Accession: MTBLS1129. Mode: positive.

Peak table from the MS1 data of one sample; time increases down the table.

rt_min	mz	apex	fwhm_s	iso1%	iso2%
3.06	539.792	7.0e3	3	81	-
3.07	515.420	3.4e4	2	29	-
3.07	408.212	4.7e3	2	-	-
3.08	721.344	1.4e4	2	76	-
3.08	493.884	8.5e3	2	67	-
3.08	370.915	5.3e3	2	-	-
3.08	817.934	4.5e3	2	126	-
3.08	505.769	4.3e3	1	-	-
3.08	475.561	4.2e3	2	78	-
3.08	491.732	1.5e4	2	50	-
3.08	491.941	7.0e3	1	-	-
3.08	558.272	6.2e3	2	110	-
3.08	370.667	6.1e3	2	37	-
3.08	662.805	6.0e3	3	61	-
3.08	536.250	5.2e3	2	88	-
3.08	340.806	4.3e3	2	59	-
3.09	556.989	3.3e4	2	89	-
3.09	491.260	9.9e3	2	88	-
3.09	427.483	9.1e3	2	42	-
3.09	569.635	7.8e3	3	89	-
3.09	834.977	6.6e3	2	89	-
3.09	427.729	6.2e3	3	-	-
3.09	627.650	5.6e3	2	86	-
3.09	674.899	4.6e3	3	-	-
3.09	652.412	4.4e3	2	-	-
3.09	736.380	4.4e3	3	146	-
3.10	697.907	1.5e4	2	16	-
3.10	698.111	1.4e4	2	-	-
3.10	698.308	1.3e4	2	-	-
3.10	872.380	1.2e4	2	53	-
3.10	872.128	1.1e4	2	87	-
3.10	698.509	9.2e3	2	-	-
3.10	697.705	7.5e3	2	62	-
3.10	675.103	5.6e3	2	-	-
3.10	539.625	5.3e3	3	-	-
3.10	871.878	5.3e3	2	-	-
3.10	843.377	4.4e3	2	101	-
3.10	459.749	6.2e3	2	56	-
3.10	442.757	6.0e3	2	50	-
3.10	443.007	5.3e3	2	-	-
3.10	423.905	4.3e3	2	42	-
3.10	505.593	4.1e3	2	95	-
3.11	590.818	1.3e4	2	62	-
3.11	539.297	6.0e3	2	-	-
3.11	243.206	1.4e4	2	-	-
3.11	497.210	1.2e4	2	76	-
3.11	651.330	1.1e4	1	85	-
3.11	548.050	6.7e3	2	-	-
3.11	547.800	6.2e3	2	75	-
3.11	486.584	5.0e3	2	79	-
3.11	612.068	4.3e3	3	-	-
3.12	451.219	8.1e3	2	23	-
3.12	422.553	6.2e3	3	75	-
3.12	611.813	4.5e3	2	107	-
3.12	326.827	1.0e4	2	49	-
3.12	506.516	5.9e3	2	-	-
3.12	680.358	5.3e3	3	40	-
3.12	633.318	4.1e3	2	63	-
3.13	489.732	7.0e3	3	62	-
3.13	272.936	7.5e3	3	-	-
3.13	655.889	7.2e3	3	81	-
3.13	936.130	4.6e3	3	-	-
3.13	475.727	4.4e3	2	-	-
3.13	935.984	4.3e3	3	-	-
3.14	713.682	2.5e4	2	108	-
3.14	273.166	1.3e4	4	14	-
3.14	545.256	7.1e3	2	-	-
3.14	545.004	6.1e3	2	77	-
3.14	713.421	5.3e3	2	-	-
3.14	889.984	4.6e3	3	-	-
3.14	889.835	3.9e3	3	-	-
3.15	229.139	1.1e4	7	-	-
3.15	229.142	1.2e4	3	-	-
3.15	217.107	7.9e3	3	-	-
3.15	218.977	4.1e3	6	-	-
3.16	239.088	2.6e4	3	-	-
3.16	572.833	6.7e3	2	59	-
3.16	562.306	3.9e3	2	-	-
3.16	358.712	7.5e3	2	43	-
3.16	279.096	7.4e3	3	-	-
3.17	204.105	9.1e3	3	-	-
3.18	241.105	3.2e4	2	-	-
3.19	521.809	8.9e3	2	55	-
3.19	521.801	7.6e3	2	64	-
3.19	273.951	5.1e3	5	-	-
3.21	503.534	5.1e3	3	74	-
3.21	188.069	4.2e3	4	-	-
3.21	503.786	6.4e3	3	-	-
3.21	126.991	4.2e3	13	-	-
3.22	255.945	1.4e4	140	-	-
3.22	619.345	8.3e3	2	-	-
3.22	218.974	3.9e3	7	-	-
3.23	576.323	5.2e3	2	-	-
3.23	199.187	4.5e3	15	-	-
3.23	689.899	1.2e4	2	79	-
3.23	279.092	8.0e3	3	-	-
3.23	272.936	7.9e3	5	-	-
3.23	791.667	5.3e3	2	-	-
3.23	633.540	5.1e3	2	-	-
3.23	560.969	4.5e3	2	97	-
3.23	576.070	4.4e3	2	84	-
3.23	257.979	4.2e3	3	-	-
3.24	431.707	1.5e4	2	53	-
3.24	791.423	6.7e3	2	50	-
3.25	645.592	7.2e3	3	-	-
3.25	645.340	5.4e3	2	120	-
3.25	655.334	3.9e3	3	-	-
3.25	367.041	5.6e3	2	-	-
3.25	174.127	4.6e3	2	-	-
3.25	956.995	4.1e3	3	-	-
3.26	339.046	3.2e4	2	17	8
3.26	622.348	3.1e4	2	60	-
3.26	450.040	2.6e4	2	16	10
3.26	215.049	2.1e4	2	-	-
3.26	633.337	1.5e4	2	54	-
3.26	427.883	1.4e4	2	72	-
3.26	472.019	1.3e4	2	20	-
3.26	641.328	1.1e4	3	72	-
3.26	411.005	8.1e3	3	-	-
3.26	957.151	4.0e3	3	-	-
3.26	200.036	3.9e3	2	-	-
3.26	641.320	1.1e4	2	71	-
3.27	259.203	2.0e4	2	-	-
3.27	406.050	8.9e3	2	-	-
3.27	718.026	7.0e3	2	134	-
3.27	273.955	4.6e3	9	-	-
3.27	666.344	4.5e3	2	41	-
3.28	553.533	6.8e3	3	88	-
3.28	641.812	4.3e3	2	-	-
3.28	553.779	8.8e3	3	35	-
3.28	279.219	6.8e3	2	38	-
3.28	553.527	6.1e3	3	98	-
3.28	256.168	5.3e3	2	-	-
3.29	631.338	6.4e3	2	-	-
3.29	631.088	4.6e3	2	108	-
3.30	203.063	1.0e4	4	-	-
3.30	257.975	4.2e3	3	-	-
3.30	299.109	2.7e4	2	12	-
3.30	471.941	6.9e3	2	71	-
3.31	741.705	8.4e3	2	121	-
3.31	406.653	6.7e3	2	-	-
3.31	566.272	4.2e3	2	-	-
3.31	666.852	1.1e4	3	35	-
3.31	557.305	5.8e3	3	74	-
3.31	445.104	5.1e3	2	-	-
3.32	248.165	1.1e4	2	-	-
3.32	231.907	5.5e3	11	-	-
3.32	575.990	5.2e3	2	103	-
3.32	285.131	2.1e4	2	13	-
3.32	664.609	7.2e3	3	-	-
3.32	869.815	5.2e3	2	-	-
3.32	870.016	4.3e3	2	-	-
3.32	714.062	4.2e3	3	-	-
3.33	705.473	2.5e4	3	-	-
3.33	939.959	2.3e4	5	-	-
3.33	939.848	2.2e4	5	-	-
3.33	766.858	1.1e4	5	-	-
3.33	247.086	1.1e4	3	-	-
3.33	940.298	9.8e3	2	-	-
3.33	769.704	9.7e3	3	-	-
3.33	712.152	9.4e3	4	-	-
3.33	906.100	8.2e3	4	-	-
3.33	591.643	7.9e3	2	102	-
3.33	772.602	6.7e3	2	-	-
3.33	664.746	6.4e3	5	-	-
3.33	743.392	6.4e3	2	100	-
3.33	846.570	6.1e3	2	-	-
3.33	849.967	5.5e3	2	-	-
3.33	996.506	5.4e3	4	-	-
3.33	944.064	5.3e3	4	-	-
3.33	848.167	4.9e3	3	-	-
3.33	713.952	4.4e3	5	-	-
3.33	725.010	4.2e3	3	83	-
3.33	857.269	4.0e3	4	72	-
3.33	846.272	2.7e4	5	-	-
3.33	650.975	2.5e4	4	-	-
3.33	651.133	2.1e4	4	-	-
3.33	939.736	1.6e4	4	117	-
3.33	712.225	7.0e3	3	-	-
3.33	689.346	6.4e3	2	-	-
3.33	611.976	6.2e3	2	118	-
3.33	689.020	5.9e3	2	-	-
3.33	712.370	5.3e3	3	-	-
3.33	857.476	5.0e3	3	-	-
3.33	944.175	4.3e3	4	-	-
3.34	651.058	2.4e4	3	-	-
3.34	850.065	6.0e3	4	-	-
3.34	767.005	5.3e3	4	-	-
3.34	257.979	4.0e3	3	-	-
3.34	279.096	8.2e3	4	-	-
3.34	858.407	7.6e3	2	-	-
3.34	272.936	7.5e3	3	-	-
3.34	772.783	5.9e3	4	-	-
3.34	715.679	5.8e3	3	-	-
3.34	771.146	4.8e3	3	-	-
3.34	715.843	4.5e3	2	-	-
3.34	603.287	4.3e3	2	114	-
3.34	61.008	4.1e3	75	-	-
3.35	769.522	2.1e4	3	-	-
3.35	895.819	5.2e3	2	-	-
